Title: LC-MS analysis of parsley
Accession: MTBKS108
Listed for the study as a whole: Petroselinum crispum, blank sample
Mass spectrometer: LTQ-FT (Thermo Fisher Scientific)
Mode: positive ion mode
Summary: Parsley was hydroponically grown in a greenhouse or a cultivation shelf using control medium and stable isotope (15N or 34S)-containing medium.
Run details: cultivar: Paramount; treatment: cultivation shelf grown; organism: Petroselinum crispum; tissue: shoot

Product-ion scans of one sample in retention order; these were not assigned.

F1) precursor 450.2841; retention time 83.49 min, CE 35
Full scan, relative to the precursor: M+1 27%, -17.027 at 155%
[434.1430,100]; [433.2224,47]; [432.4779,9]; [416.0677,4]; [415.2687,2]; [339.0623,3]; [270.0002,6]; [269.1044,6]; [252.1561,5]; [251.2084,4]

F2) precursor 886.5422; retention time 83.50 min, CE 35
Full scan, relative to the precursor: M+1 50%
[869.7170,47]; [868.5784,67]; [864.7996,15]; [856.9122,15]; [855.2199,26]; [843.5833,13]; [841.5229,12]; [818.0576,15]; [781.0878,12]; [765.3237,20]; [752.3958,34]; [744.6197,37]; [729.6804,23]; [725.5543,13]; [724.6874,13]; [702.3221,17]; [699.6738,12]; [682.6523,14]; [661.9396,14]; [655.5645,14]; [593.0303,25]; [575.2222,22]; [547.3439,13]; [537.4846,31]; [454.2726,100]; [436.4269,35]; [434.4221,12]; [313.3413,32]

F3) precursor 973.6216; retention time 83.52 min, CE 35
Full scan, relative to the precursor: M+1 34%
[955.8108,100]; [954.8799,74]; [945.5278,62]; [937.6089,33]; [914.5775,33]; [913.7648,30]; [912.6039,57]; [902.9378,44]; [893.2911,45]; [880.6611,42]; [874.1708,35]; [871.5861,29]; [843.8458,40]; [825.4894,31]; [822.9221,34]; [815.6802,58]; [769.7733,42]; [757.4460,32]; [747.5226,48]; [724.6671,34]; [705.0119,48]; [685.3052,50]; [680.5653,30]; [673.3885,37]; [615.5978,31]; [500.3995,31]; [450.6701,39]; [367.8319,30]

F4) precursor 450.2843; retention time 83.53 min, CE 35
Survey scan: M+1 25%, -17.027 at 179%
[434.0845,96]; [433.2076,100]; [432.4216,24]; [416.0989,2]; [415.1346,5]; [391.2628,4]; [270.0182,7]; [269.0119,10]; [252.2849,8]; [251.1295,11]

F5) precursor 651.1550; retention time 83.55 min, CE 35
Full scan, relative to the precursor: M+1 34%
[633.4661,6]; [632.4842,4]; [565.1935,5]; [519.1408,58]; [475.2086,4]; [433.1534,5]; [403.1537,3]; [271.1707,100]

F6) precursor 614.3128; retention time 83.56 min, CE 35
[596.4499,100]; [595.5507,90]; [594.6589,30]; [590.2465,18]; [583.7259,40]; [581.4708,39]; [578.1542,50]; [567.7085,16]; [554.5858,16]; [539.4310,27]; [532.0847,12]; [521.6572,17]; [515.6789,25]; [488.2695,16]; [483.8705,21]; [480.4895,15]; [469.3649,13]; [458.8519,17]; [455.2942,15]; [429.0718,27]; [363.0847,22]; [361.6970,20]; [351.0543,12]; [328.2368,31]; [320.9545,16]; [313.2205,14]; [295.1759,12]; [237.0041,13]

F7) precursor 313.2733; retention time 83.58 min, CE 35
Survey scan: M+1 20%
[295.1637,37]; [281.2048,11]; [257.2308,85]; [239.1362,43]; [237.2403,9]; [221.1528,9]; [187.2073,12]; [173.1512,7]; [167.1296,6]; [165.1336,20]; [163.1683,7]; [151.0326,18]; [149.1445,9]; [139.0417,7]; [137.0673,26]; [135.1153,13]; [125.0453,12]; [123.0964,72]; [120.9383,13]; [117.0884,6]; [111.1309,18]; [109.0747,88]; [107.0218,5]; [102.9704,12]; [97.0272,32]; [94.9620,100]; [93.0573,11]; [91.0353,6]

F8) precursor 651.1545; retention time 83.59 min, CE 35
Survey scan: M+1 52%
[633.7656,3]; [633.1233,2]; [632.3965,4]; [565.2772,4]; [519.2195,55]; [475.2167,4]; [433.0995,4]; [271.0859,100]

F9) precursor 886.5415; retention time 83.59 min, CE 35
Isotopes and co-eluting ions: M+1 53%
[870.0457,100]; [849.2542,33]; [844.5396,34]; [842.2527,36]; [820.7569,34]; [817.5217,48]; [816.8525,25]; [802.6326,27]; [792.2559,23]; [774.4966,46]; [773.7045,39]; [769.2718,39]; [759.6757,39]; [753.6971,59]; [746.2233,54]; [740.4318,57]; [731.6108,33]; [715.8028,45]; [708.0601,56]; [662.0622,36]; [621.5353,55]; [579.3535,28]; [561.7380,62]; [558.5082,49]; [550.7634,44]; [546.6660,36]; [455.3990,37]; [454.4507,47]

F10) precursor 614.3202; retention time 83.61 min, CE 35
[596.6362,50]; [595.5406,100]; [592.2330,13]; [583.2495,23]; [577.4111,28]; [572.3133,14]; [568.8379,14]; [556.6168,29]; [553.4921,20]; [552.3756,13]; [551.1617,10]; [549.6661,11]; [546.7833,24]; [539.7249,11]; [515.2209,32]; [503.5722,11]; [493.4597,10]; [455.3329,14]; [428.5046,11]; [367.2770,10]; [345.2358,14]; [337.0319,13]; [328.1772,38]; [311.1000,31]; [294.8521,10]; [254.9875,10]; [253.2942,15]; [241.0318,14]

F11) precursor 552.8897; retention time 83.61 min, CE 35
[535.5801,100]; [534.2769,22]; [525.5584,9]; [517.6016,79]; [516.9053,11]; [507.1932,31]; [506.4017,11]; [499.6533,14]; [485.6579,9]; [479.3060,10]; [461.3997,11]; [433.2818,7]; [425.2785,9]; [411.2142,13]; [405.7079,7]; [397.4473,6]; [393.3439,6]; [383.4076,6]; [380.7031,7]; [355.4044,12]; [351.2948,9]; [349.3158,9]; [327.3815,7]; [313.2579,7]; [297.2724,7]; [291.2817,6]; [236.7652,9]; [199.0420,7]

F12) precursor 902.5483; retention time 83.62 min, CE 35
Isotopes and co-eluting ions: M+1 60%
[894.9398,30]; [885.0275,24]; [884.1480,100]; [879.7830,10]; [872.5662,13]; [865.2894,19]; [859.6432,8]; [858.8596,29]; [857.7345,11]; [841.3983,72]; [801.2266,8]; [776.0007,10]; [774.5569,15]; [768.8463,9]; [767.6348,17]; [766.3969,10]; [749.3724,15]; [740.6104,8]; [715.5803,9]; [675.8344,17]; [644.4575,9]; [603.5209,23]; [572.2701,22]; [567.2565,10]; [565.9264,8]; [487.2102,9]; [467.1523,19]; [279.1698,15]

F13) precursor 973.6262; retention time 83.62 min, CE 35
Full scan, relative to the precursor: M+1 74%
[957.5647,21]; [956.9175,10]; [955.4424,100]; [929.7260,14]; [925.4936,21]; [915.4883,16]; [913.3918,33]; [912.5923,23]; [911.6119,20]; [889.2382,23]; [886.5151,18]; [841.8392,14]; [816.0285,20]; [801.3593,15]; [799.0538,38]; [789.4386,12]; [719.3675,22]; [689.4014,15]; [666.8788,9]; [647.9157,28]; [642.6372,10]; [581.3470,17]; [577.5399,13]; [552.4205,10]; [532.9936,12]; [531.3945,19]; [460.3474,10]; [341.1353,10]

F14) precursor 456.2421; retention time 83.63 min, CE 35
[438.1704,13]; [437.1677,100]; [394.3010,3]; [315.3306,4]; [314.3387,45]; [313.3078,9]; [292.3365,8]; [291.2134,53]

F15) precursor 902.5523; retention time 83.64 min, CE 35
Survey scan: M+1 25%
[885.4158,29]; [884.5619,100]; [883.5679,32]; [871.4792,28]; [870.2653,30]; [841.4503,95]; [833.5936,19]; [775.3497,23]; [767.5744,25]; [755.6731,14]; [752.9295,14]; [738.7752,23]; [724.4554,23]; [722.0904,30]; [703.1918,24]; [687.7615,30]; [678.5298,23]; [647.2203,24]; [630.8196,17]; [608.7714,29]; [594.6885,21]; [583.9920,40]; [559.4641,24]; [548.4869,31]; [521.3869,20]; [503.4395,20]; [358.3016,36]; [349.6714,21]

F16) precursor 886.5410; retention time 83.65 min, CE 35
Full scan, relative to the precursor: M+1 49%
[870.5569,100]; [869.6625,44]; [851.3403,44]; [844.0889,56]; [822.9423,23]; [810.8947,23]; [762.8806,26]; [761.4345,41]; [754.4743,48]; [738.8224,30]; [725.5547,81]; [706.0109,34]; [695.8360,35]; [690.8961,24]; [688.5850,42]; [673.2923,24]; [670.3554,29]; [658.2720,26]; [648.3322,41]; [625.5998,31]; [619.3109,25]; [615.6593,32]; [596.6458,27]; [591.3502,30]; [562.5178,27]; [547.4106,34]; [491.9306,26]; [455.2781,38]

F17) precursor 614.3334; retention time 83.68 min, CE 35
[604.9568,9]; [596.5862,36]; [595.4545,100]; [585.3719,10]; [582.2812,17]; [581.1812,14]; [577.9275,10]; [570.4188,10]; [567.4747,8]; [565.6909,9]; [551.4708,9]; [543.3469,14]; [539.5197,17]; [536.6612,10]; [535.3420,9]; [516.5929,11]; [515.4285,19]; [449.3887,8]; [439.3469,9]; [425.2554,9]; [375.0559,12]; [327.9183,12]; [321.1559,8]; [320.0267,15]; [311.1711,9]; [277.0931,18]; [266.2549,11]; [225.2087,10]

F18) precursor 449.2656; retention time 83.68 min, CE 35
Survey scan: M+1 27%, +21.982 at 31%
[439.7532,3]; [433.4406,2]; [431.3346,81]; [430.3910,33]; [417.3581,5]; [413.2689,4]; [405.3810,7]; [403.3434,3]; [391.2220,5]; [389.3650,4]; [378.4450,3]; [377.1738,3]; [375.2690,3]; [355.3338,4]; [351.2863,3]; [337.3605,100]; [313.2907,3]; [301.2002,2]; [263.0034,7]; [245.3004,4]; [237.2430,2]; [192.8561,2]; [187.0257,5]; [169.0145,8]

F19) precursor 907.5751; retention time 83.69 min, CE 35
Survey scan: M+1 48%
[891.1707,3]; [890.1273,5]; [873.3256,3]; [845.1158,3]; [779.6608,3]; [777.4649,4]; [754.9872,2]; [747.3470,3]; [681.5095,5]; [637.3329,3]; [631.3786,7]; [456.3546,3]; [455.2919,100]; [454.2245,90]; [437.1951,13]; [436.2671,15]; [394.3174,3]; [393.2189,4]; [314.3188,15]; [313.3777,21]

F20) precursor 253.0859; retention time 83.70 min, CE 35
[239.0939,6]; [238.1036,16]; [236.0335,4]; [234.9897,55]; [225.0213,27]; [224.1794,3]; [216.2080,8]; [212.0564,7]; [211.1644,11]; [209.1062,5]; [207.2065,4]; [197.1289,12]; [195.2062,11]; [193.1355,3]; [185.1996,3]; [183.1714,6]; [179.1747,5]; [175.9419,3]; [171.1254,4]; [167.0446,4]; [152.1264,4]; [151.0850,100]; [146.8510,3]; [132.9515,3]; [129.0508,11]; [123.0738,5]; [120.9589,6]; [95.0463,3]

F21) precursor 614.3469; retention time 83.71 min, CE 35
[607.4658,9]; [605.0486,11]; [597.5765,10]; [596.4331,87]; [595.3633,100]; [591.1754,12]; [586.6275,13]; [585.2612,22]; [583.6948,10]; [567.6657,23]; [556.4058,13]; [554.8161,14]; [552.6011,14]; [551.3155,13]; [516.4501,18]; [476.6677,9]; [440.0466,10]; [424.1483,18]; [413.8393,10]; [393.3102,11]; [347.1661,12]; [339.2728,10]; [332.3481,12]; [328.3114,9]; [313.2943,12]; [311.3259,18]; [305.0121,13]; [216.8882,10]

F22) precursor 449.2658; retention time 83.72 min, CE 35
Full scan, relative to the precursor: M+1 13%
[433.2213,2]; [431.2555,67]; [430.5151,32]; [421.4642,2]; [419.4420,2]; [413.1299,3]; [396.0562,2]; [391.1714,4]; [389.2942,5]; [385.2894,3]; [375.4060,5]; [372.2310,2]; [368.7145,2]; [361.4388,3]; [351.1841,7]; [337.4109,100]; [323.0898,2]; [319.2135,2]; [313.2433,3]; [308.1479,4]; [295.3230,3]; [293.1769,2]; [289.1685,3]; [287.1923,4]; [263.1616,9]; [261.2081,2]; [187.1413,2]; [168.9855,5]

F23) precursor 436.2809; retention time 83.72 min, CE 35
[427.1977,5]; [419.3401,13]; [418.3975,53]; [417.3805,40]; [405.3371,3]; [404.4038,3]; [401.3208,7]; [400.3483,10]; [399.4780,4]; [395.2789,13]; [394.2959,10]; [393.0894,100]; [391.2125,7]; [389.6637,4]; [376.4514,7]; [373.4306,8]; [351.4118,3]; [334.2170,4]; [331.2450,5]; [289.1401,5]; [286.9903,4]; [279.7795,3]; [271.8176,4]; [263.7755,4]; [251.9281,4]; [251.0989,7]; [191.0552,6]; [141.0973,3]

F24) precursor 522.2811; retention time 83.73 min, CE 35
[504.3868,28]; [503.4119,100]; [337.3530,69]; [185.1259,6]; [184.0367,28]

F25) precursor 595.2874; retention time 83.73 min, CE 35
[578.5052,42]; [577.3306,100]; [576.4105,41]; [574.5762,13]; [565.6069,12]; [563.0145,18]; [558.9482,16]; [555.9730,10]; [549.5059,11]; [548.4081,19]; [537.4222,16]; [535.5745,17]; [534.2172,16]; [523.9173,22]; [521.5901,16]; [507.2637,14]; [504.7956,15]; [479.4067,17]; [429.5219,15]; [407.4465,11]; [383.3311,11]; [350.3788,13]; [338.9684,9]; [335.3453,31]; [330.3282,11]; [311.9236,16]; [301.1976,93]; [216.8209,10]

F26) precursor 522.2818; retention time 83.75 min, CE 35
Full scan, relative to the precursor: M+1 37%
[504.4743,28]; [503.4382,100]; [337.2818,92]; [185.0221,7]; [184.0956,28]

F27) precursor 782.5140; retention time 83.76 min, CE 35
[773.2569,31]; [764.4440,100]; [763.5932,39]; [755.2929,16]; [751.5729,53]; [746.9042,40]; [738.7880,26]; [729.2502,22]; [723.6356,24]; [722.9283,38]; [721.1702,18]; [720.1752,34]; [703.6588,52]; [648.4877,20]; [611.7181,19]; [594.3185,15]; [556.6827,26]; [555.3121,38]; [488.5133,15]; [487.4826,29]; [469.8422,52]; [468.0338,17]; [460.1223,16]; [455.7586,25]; [429.4759,15]; [376.2611,15]; [320.2261,24]; [313.1404,24]

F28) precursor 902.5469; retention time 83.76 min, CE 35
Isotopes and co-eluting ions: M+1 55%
[885.4930,82]; [884.6536,79]; [880.4063,22]; [875.6091,48]; [872.2304,52]; [860.7812,52]; [859.5601,38]; [856.6865,45]; [845.5967,39]; [841.6651,100]; [832.5928,22]; [824.7427,34]; [805.5225,20]; [790.6580,41]; [776.4402,20]; [744.7637,22]; [739.7183,34]; [736.4866,18]; [714.6874,76]; [691.5220,19]; [677.0361,27]; [569.4063,31]; [563.6742,60]; [516.3247,24]; [497.4598,19]; [481.3056,19]; [434.2193,24]; [391.2462,24]

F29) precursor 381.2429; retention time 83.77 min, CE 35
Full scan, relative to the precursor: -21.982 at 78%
[364.2068,4]; [363.2914,100]; [351.1912,2]; [323.2515,3]; [303.7218,2]; [293.2260,3]; [289.3371,2]; [267.2089,2]; [231.2221,3]

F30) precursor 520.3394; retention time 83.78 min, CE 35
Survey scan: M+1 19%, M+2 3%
[502.4183,100]; [184.0208,34]

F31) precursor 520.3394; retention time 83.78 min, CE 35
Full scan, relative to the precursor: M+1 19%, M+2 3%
[503.4395,73]; [502.4390,100]; [185.1135,4]; [183.9976,53]

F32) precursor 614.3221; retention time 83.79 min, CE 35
[599.4247,17]; [597.5726,18]; [596.5919,53]; [595.4315,100]; [585.4348,24]; [584.1287,20]; [580.9842,28]; [578.0932,28]; [577.2584,31]; [568.3583,19]; [567.6291,21]; [565.5051,14]; [556.0901,21]; [547.2004,17]; [543.3152,26]; [541.2869,17]; [482.2196,13]; [428.7056,17]; [415.3621,19]; [403.1437,17]; [399.3494,19]; [363.2029,17]; [337.2687,15]; [331.2593,14]; [318.3312,28]; [311.3866,17]; [269.1039,14]; [195.1703,16]

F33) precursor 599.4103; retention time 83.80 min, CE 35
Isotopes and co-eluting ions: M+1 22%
[581.5033,76]; [580.4720,17]; [569.0551,8]; [568.1622,6]; [563.5260,18]; [553.2351,7]; [544.4597,7]; [507.4830,100]; [489.4283,10]; [441.4543,15]; [433.3951,6]; [427.3741,9]; [425.2758,10]; [417.3381,7]; [415.4171,12]; [391.2590,20]; [373.4385,7]; [364.1826,8]; [321.2766,9]; [299.3186,15]; [297.2243,7]; [289.1960,8]; [262.1728,8]; [261.2752,8]; [257.1786,6]; [247.2862,8]; [221.1561,47]; [203.1972,6]

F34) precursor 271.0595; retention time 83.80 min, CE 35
[256.1171,6]; [255.3065,3]; [253.1947,59]; [252.1679,14]; [243.1760,13]; [241.0991,3]; [229.8533,6]; [228.9653,15]; [227.2157,8]; [225.9949,4]; [225.2392,14]; [215.2143,20]; [211.2000,8]; [203.0960,100]; [201.0032,7]; [189.1304,5]; [185.0228,4]; [184.1233,6]; [177.1728,7]; [162.9201,5]; [161.0535,4]; [157.0273,4]; [152.9545,32]; [148.8373,3]; [144.9918,8]; [135.0078,4]; [121.0641,5]; [109.1040,3]

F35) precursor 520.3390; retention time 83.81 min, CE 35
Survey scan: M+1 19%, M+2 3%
[502.4122,100]; [184.0207,33]

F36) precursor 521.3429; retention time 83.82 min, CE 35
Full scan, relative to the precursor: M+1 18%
[503.4282,73]; [502.4278,100]; [185.0939,4]; [184.0300,53]

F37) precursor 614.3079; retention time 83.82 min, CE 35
[597.3828,8]; [596.3134,38]; [595.3880,100]; [582.3714,15]; [581.0365,13]; [579.4505,8]; [577.6139,15]; [575.6219,10]; [555.5694,12]; [540.4200,16]; [539.3895,18]; [537.0257,13]; [526.7492,14]; [492.3964,18]; [483.5504,7]; [479.9493,12]; [457.4536,7]; [443.4753,8]; [441.3682,10]; [426.8893,11]; [423.5109,9]; [409.4462,7]; [406.3182,11]; [383.7293,9]; [375.1786,12]; [325.2871,9]; [273.1994,8]; [208.0999,8]

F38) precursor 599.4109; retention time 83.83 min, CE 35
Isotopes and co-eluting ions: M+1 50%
[581.5251,100]; [580.5235,14]; [563.4741,24]; [557.5768,5]; [552.9790,5]; [545.5566,7]; [541.4446,5]; [518.4208,6]; [507.5257,98]; [461.2695,8]; [441.3018,7]; [424.9650,5]; [417.6699,6]; [413.4123,5]; [399.1902,8]; [391.3534,7]; [387.2363,5]; [373.4402,7]; [371.3796,8]; [311.0450,6]; [299.3439,8]; [293.1049,5]; [262.3181,6]; [249.2265,5]; [247.1988,10]; [221.1796,34]; [207.1816,9]; [181.1402,5]

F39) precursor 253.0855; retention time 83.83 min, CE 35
[238.1170,37]; [235.1998,59]; [229.1827,4]; [225.1146,40]; [224.0718,6]; [217.1154,8]; [212.0545,5]; [211.1077,16]; [210.0315,5]; [209.2355,7]; [207.0737,14]; [197.2132,16]; [192.9938,11]; [185.1534,7]; [179.1045,10]; [177.1169,4]; [174.9841,7]; [169.0717,6]; [167.0466,6]; [161.1178,9]; [154.9111,5]; [150.9698,100]; [147.0901,5]; [134.9649,5]; [133.0376,9]; [128.9870,17]; [122.8342,4]; [94.9772,4]

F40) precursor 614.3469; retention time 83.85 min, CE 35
[597.3734,47]; [596.3950,83]; [595.3503,100]; [593.7625,14]; [591.3967,13]; [584.4051,20]; [583.3037,13]; [582.2881,21]; [577.5782,11]; [555.8004,13]; [553.4677,22]; [534.2671,17]; [516.5084,20]; [515.5923,19]; [511.9660,12]; [509.9853,14]; [508.3328,18]; [474.1849,15]; [467.2123,43]; [465.3935,18]; [425.8530,18]; [404.1642,19]; [351.3957,13]; [333.2411,13]; [317.1608,15]; [299.3235,15]; [282.3436,13]; [266.9432,13]

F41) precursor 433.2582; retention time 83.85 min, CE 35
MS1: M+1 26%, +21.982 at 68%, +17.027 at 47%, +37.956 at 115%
[423.7135,4]; [416.3202,4]; [415.3170,55]; [414.4880,18]; [405.2405,6]; [401.2279,6]; [397.3558,12]; [396.4158,3]; [391.7124,7]; [389.3197,4]; [388.1781,3]; [387.1214,9]; [375.4459,4]; [348.9739,4]; [323.1364,5]; [313.2161,7]; [311.1754,4]; [271.2684,5]; [269.2393,43]; [251.1981,100]; [233.2716,43]; [227.1289,4]; [215.2328,23]; [195.0656,6]; [164.9931,5]; [159.1395,5]; [154.9387,4]; [146.9785,10]

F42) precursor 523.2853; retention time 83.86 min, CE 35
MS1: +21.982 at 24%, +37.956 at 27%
[505.2798,29]; [504.3965,30]; [389.2121,4]; [351.3989,2]; [338.3401,100]; [337.3420,37]; [186.0437,2]; [185.1193,3]; [184.1613,3]

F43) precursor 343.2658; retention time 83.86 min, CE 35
[325.3755,100]; [315.3226,4]; [301.1415,3]; [297.1616,3]; [287.2740,2]; [283.1846,2]; [259.1983,5]; [245.1553,25]; [243.1951,4]; [227.1400,3]; [207.1001,3]; [191.1375,3]; [177.0986,13]; [163.0331,5]; [149.1737,5]; [135.1192,3]; [121.0220,2]; [109.1445,2]

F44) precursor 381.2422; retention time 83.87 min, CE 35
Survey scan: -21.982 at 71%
[372.1907,4]; [364.2804,2]; [363.2412,100]; [351.3111,2]; [345.3837,4]; [323.1793,5]; [276.9882,3]; [271.0335,3]; [241.8481,3]; [231.2644,4]; [223.1692,2]

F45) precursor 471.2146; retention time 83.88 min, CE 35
[461.9328,19]; [456.5516,10]; [453.2227,100]; [452.3930,23]; [447.8704,32]; [447.0246,16]; [443.4424,9]; [439.3878,23]; [435.4300,32]; [430.1714,86]; [429.4525,24]; [425.0230,32]; [411.2207,8]; [397.0789,12]; [384.1892,11]; [373.3817,18]; [359.3651,34]; [341.0583,12]; [337.3487,19]; [316.3198,8]; [307.2306,53]; [303.3540,19]; [299.7788,8]; [272.1031,11]; [261.1591,8]; [217.9477,95]; [176.9044,11]; [135.0022,9]

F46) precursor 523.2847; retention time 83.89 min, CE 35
[505.3261,20]; [504.4382,20]; [389.3914,4]; [338.3137,100]; [337.3161,43]; [184.1010,3]

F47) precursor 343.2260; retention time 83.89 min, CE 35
[325.2745,100]; [324.3114,48]; [307.2181,9]; [287.1724,5]; [269.2761,3]; [261.2798,4]; [259.1248,8]; [247.2818,3]; [245.1746,43]; [243.1270,5]; [227.1280,8]; [225.2707,2]; [221.2349,2]; [207.1683,4]; [191.1381,5]; [189.1008,5]; [177.0213,23]; [163.0586,3]; [149.1356,8]; [136.9849,2]; [123.1273,2]; [121.0911,2]; [109.1092,3]

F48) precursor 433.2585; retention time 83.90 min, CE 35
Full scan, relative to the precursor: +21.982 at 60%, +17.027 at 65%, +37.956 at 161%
[423.7785,5]; [416.4780,6]; [415.3730,54]; [405.3091,7]; [401.2923,5]; [397.3063,15]; [387.0868,6]; [377.1087,5]; [375.2385,7]; [369.1720,4]; [358.1055,4]; [341.3971,5]; [335.2074,6]; [331.1410,3]; [313.3369,5]; [273.2341,4]; [271.2806,7]; [269.2196,34]; [265.1761,5]; [263.1237,4]; [251.1011,100]; [233.1719,26]; [215.0761,24]; [173.0395,4]; [168.9439,3]; [165.0361,4]; [149.1635,5]; [147.0842,5]

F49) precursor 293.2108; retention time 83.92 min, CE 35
[275.1827,100]; [265.2103,4]; [257.1578,18]; [247.2997,10]; [239.2375,3]; [237.1257,9]; [235.1217,4]; [229.2408,5]; [223.1590,16]; [215.0329,3]; [191.2128,4]; [177.0219,25]; [173.0966,4]; [171.0549,4]; [165.1076,8]; [163.1114,2]; [161.0247,4]; [159.1214,12]; [151.0347,28]; [149.0493,5]; [145.0628,3]; [141.1013,4]; [135.1496,3]; [133.1154,3]; [130.9537,2]; [124.9796,2]; [122.9472,3]; [95.0507,3]

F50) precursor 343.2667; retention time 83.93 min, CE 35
[325.3047,100]; [307.2948,6]; [287.2351,9]; [285.0673,2]; [269.1987,4]; [261.1609,3]; [259.1332,10]; [247.2935,4]; [245.0671,67]; [243.2276,8]; [233.2316,2]; [227.1111,10]; [225.2418,2]; [207.0695,8]; [200.9756,3]; [191.1466,7]; [189.0822,4]; [177.1428,30]; [175.0989,3]; [162.9919,9]; [160.8481,2]; [153.0438,4]; [149.0662,12]; [137.1303,4]; [135.0753,2]; [121.1316,3]; [109.0224,2]

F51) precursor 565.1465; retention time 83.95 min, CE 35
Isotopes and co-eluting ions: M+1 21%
[547.3843,29]; [546.6180,14]; [535.6068,2]; [532.5023,3]; [529.1779,2]; [519.4727,2]; [505.5048,7]; [484.3630,2]; [480.3411,4]; [479.3973,2]; [477.4982,4]; [475.1309,2]; [435.4000,6]; [433.1556,37]; [421.7144,2]; [406.1421,2]; [396.0966,2]; [367.4412,3]; [331.3615,2]; [301.1269,3]; [271.1296,100]; [237.1568,3]
